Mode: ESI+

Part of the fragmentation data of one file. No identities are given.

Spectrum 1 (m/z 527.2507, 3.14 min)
(527.2507, 1000)

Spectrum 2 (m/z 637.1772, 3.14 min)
(637.1772, 1000)

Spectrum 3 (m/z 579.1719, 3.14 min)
(579.1719, 1000)

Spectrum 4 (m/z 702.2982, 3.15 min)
(702.2982, 1000)

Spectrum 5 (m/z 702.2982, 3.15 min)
(96.8622, 30)|(137.0597, 117)|(151.0753, 331)|(163.0751, 71)|(177.0906, 33)|(189.0910, 123)|(227.1061, 70)|(253.1216, 37)|(255.1013, 86)|(285.1120, 59)|(287.1277, 244)|(313.1430, 175)|(331.1537, 1000)|(343.1543, 36)

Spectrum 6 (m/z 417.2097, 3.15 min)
(417.2097, 1000)

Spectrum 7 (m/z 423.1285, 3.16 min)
(423.1285, 1000)

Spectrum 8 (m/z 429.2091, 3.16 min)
(140.0682, 179)|(141.9587, 225)|(147.0440, 341)|(150.0551, 125)|(158.9614, 195)|(163.0389, 167)|(165.0547, 93)|(171.1492, 119)|(182.9852, 246)|(194.1176, 94)|(219.1014, 134)|(227.1277, 144)|(277.0918, 238)|(294.1184, 203)|(299.0738, 847)|(300.0773, 102)|(309.0969, 234)|(315.0476, 261)|(322.1497, 880)|(323.1532, 127)|(325.0921, 91)|(387.2010, 208)|(389.2173, 222)|(409.1836, 148)|(423.1287, 1000)|(424.1323, 202)|(424.2179, 404)|(429.2096, 702)

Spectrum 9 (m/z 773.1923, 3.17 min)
(773.1923, 1000)

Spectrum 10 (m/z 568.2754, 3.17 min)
(568.2755, 1000)

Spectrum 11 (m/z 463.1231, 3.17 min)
(463.1231, 1000)

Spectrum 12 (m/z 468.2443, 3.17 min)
(468.2443, 1000)

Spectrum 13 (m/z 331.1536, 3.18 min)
(331.1536, 1000)

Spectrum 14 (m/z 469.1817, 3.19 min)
(469.1817, 1000)

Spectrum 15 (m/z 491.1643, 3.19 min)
(82.0057, 15)|(96.8586, 58)|(96.8653, 37)|(156.0868, 16)|(163.0393, 137)|(163.0602, 17)|(164.0428, 84)|(241.0743, 23)|(301.0956, 15)|(324.0620, 16)|(329.1123, 33)|(347.1220, 60)|(429.1649, 294)|(431.1427, 25)|(445.1362, 21)|(485.4630, 17)|(491.1646, 1000)

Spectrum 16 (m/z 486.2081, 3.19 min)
(144.1019, 85)|(191.1431, 50)|(227.1277, 115)|(245.1384, 79)|(280.1908, 45)|(282.2064, 160)|(294.2065, 96)|(296.2222, 250)|(297.2256, 47)|(298.2377, 1000)|(299.2411, 185)|(310.2012, 121)|(312.2169, 232)|(313.2203, 45)|(406.2437, 53)|(424.2178, 381)|(425.2211, 80)|(429.1733, 423)|(430.1767, 80)|(434.2748, 42)|(452.2493, 150)|(465.1030, 71)|(468.2442, 80)|(469.1819, 116)|(473.1994, 43)|(479.0822, 264)|(480.0855, 62)|(486.2083, 126)

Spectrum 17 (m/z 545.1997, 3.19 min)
(93.9566, 47)|(175.9449, 57)|(476.0910, 62)|(545.1992, 1000)

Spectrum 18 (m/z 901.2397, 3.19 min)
(901.2397, 1000)

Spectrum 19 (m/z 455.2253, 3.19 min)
(455.2253, 1000)

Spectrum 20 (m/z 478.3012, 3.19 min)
(130.0863, 70)|(137.0597, 60)|(141.9586, 51)|(146.0811, 567)|(146.1651, 37)|(147.0844, 38)|(150.0549, 63)|(158.9612, 35)|(163.0388, 85)|(182.9851, 62)|(235.1691, 85)|(253.1796, 166)|(303.0495, 44)|(325.0916, 50)|(333.1175, 42)|(350.1443, 143)|(354.1756, 39)|(389.2168, 41)|(415.2325, 35)|(429.2094, 69)|(449.1078, 72)|(455.2249, 1000)|(456.2282, 241)|(457.2305, 46)|(465.1026, 172)|(466.1061, 42)|(469.1812, 81)|(478.3008, 161)

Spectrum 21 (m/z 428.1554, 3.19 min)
(428.1554, 1000)

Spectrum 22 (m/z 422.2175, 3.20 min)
(51.5462, 551)|(59.0360, 542)|(71.3797, 464)|(73.5878, 860)|(96.8592, 1000)|(96.8648, 629)|(107.5320, 451)|(113.8111, 546)|(117.4983, 477)|(149.7093, 491)|(149.7964, 484)|(151.4766, 452)|(160.5307, 528)|(181.6388, 593)

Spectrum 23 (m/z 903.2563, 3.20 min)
(903.2563, 1000)

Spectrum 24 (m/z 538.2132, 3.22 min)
(140.0681, 234)|(141.9587, 279)|(158.9613, 195)|(163.0389, 252)|(171.1492, 175)|(177.0546, 321)|(182.9852, 343)|(184.9855, 119)|(197.1172, 246)|(207.1379, 161)|(209.1536, 191)|(217.1070, 191)|(278.1962, 177)|(319.1324, 123)|(325.0918, 148)|(355.1726, 244)|(371.1678, 175)|(406.2437, 275)|(409.1833, 145)|(411.1989, 1000)|(412.2023, 194)|(415.1945, 421)|(431.1676, 283)|(434.2749, 237)|(454.2433, 186)|(465.1028, 233)|(482.2596, 151)|(538.2131, 399)

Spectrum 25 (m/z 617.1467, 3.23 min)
(617.1467, 1000)

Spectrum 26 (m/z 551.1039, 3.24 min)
(551.1038, 1000)

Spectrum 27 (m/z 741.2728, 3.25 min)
(63.9103, 94)|(96.8585, 142)|(96.8639, 186)|(175.0371, 264)|(314.8875, 85)|(351.1049, 224)|(365.1226, 111)|(579.2215, 269)|(741.2740, 1000)

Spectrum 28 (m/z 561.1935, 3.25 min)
(54.0449, 10)|(68.9512, 11)|(96.8560, 22)|(96.8629, 104)|(131.0988, 15)|(159.0418, 93)|(201.0532, 15)|(231.8380, 12)|(233.0779, 17)|(247.2877, 12)|(287.3342, 12)|(337.1251, 49)|(338.0960, 13)|(351.1053, 32)|(365.1197, 69)|(366.1284, 206)|(531.1840, 98)|(561.1946, 1000)

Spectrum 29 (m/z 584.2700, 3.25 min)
(584.2700, 1000)

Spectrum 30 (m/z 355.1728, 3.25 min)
(355.1728, 1000)

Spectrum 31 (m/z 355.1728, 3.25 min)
(355.1740, 1000)

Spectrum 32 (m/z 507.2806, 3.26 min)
(507.2806, 1000)

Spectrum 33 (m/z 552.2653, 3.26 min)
(140.0681, 117)|(141.9587, 146)|(158.9613, 86)|(163.0389, 208)|(171.1492, 83)|(181.0495, 94)|(182.9852, 159)|(217.1070, 110)|(223.1328, 93)|(325.0918, 86)|(355.1727, 116)|(371.1674, 78)|(375.2026, 95)|(380.1916, 628)|(381.1943, 103)|(385.1469, 1000)|(386.1502, 179)|(394.1709, 74)|(401.1569, 186)|(408.2232, 177)|(409.1836, 77)|(411.1989, 356)|(434.2749, 92)|(449.1081, 105)|(465.1028, 87)|(479.1550, 93)|(531.8317, 78)|(552.2651, 552)

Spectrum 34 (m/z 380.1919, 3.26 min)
(380.1919, 1000)

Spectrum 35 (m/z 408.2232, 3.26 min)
(408.2232, 1000)

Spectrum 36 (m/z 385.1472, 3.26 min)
(385.1472, 1000)

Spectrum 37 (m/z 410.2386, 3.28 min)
(410.2386, 1000)

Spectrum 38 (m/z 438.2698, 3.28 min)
(438.2698, 1000)

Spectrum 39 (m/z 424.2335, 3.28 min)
(424.2335, 1000)

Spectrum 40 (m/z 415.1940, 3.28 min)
(415.1940, 1000)

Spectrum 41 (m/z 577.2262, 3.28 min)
(96.8572, 102)|(96.8628, 130)|(154.8508, 63)|(189.0523, 142)|(330.2456, 71)|(365.1218, 71)|(415.1744, 266)|(415.2277, 144)|(577.2222, 1000)

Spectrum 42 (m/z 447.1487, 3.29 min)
(447.1487, 1000)

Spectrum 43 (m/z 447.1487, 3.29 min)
(96.8628, 69)|(153.0528, 17)|(199.0951, 36)|(227.0894, 24)|(257.0451, 36)|(343.1368, 33)|(361.1477, 166)|(382.9691, 12)|(402.6898, 16)|(403.1585, 396)|(447.1487, 1000)

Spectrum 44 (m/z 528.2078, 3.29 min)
(67.8823, 142)|(92.9172, 116)|(96.8605, 1000)|(163.0402, 167)|(207.0663, 764)|(285.9228, 173)|(406.3524, 141)|(451.4812, 140)|(460.4078, 154)

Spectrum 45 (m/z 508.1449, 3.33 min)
(508.1449, 1000)

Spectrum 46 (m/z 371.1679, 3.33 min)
(371.1679, 1000)

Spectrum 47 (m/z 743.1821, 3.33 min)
(743.1821, 1000)

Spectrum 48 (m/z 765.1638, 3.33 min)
(765.1638, 1000)

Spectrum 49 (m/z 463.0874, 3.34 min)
(463.0874, 1000)

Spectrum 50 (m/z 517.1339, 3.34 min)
(517.1339, 1000)

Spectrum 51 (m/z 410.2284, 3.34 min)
(410.2284, 1000)
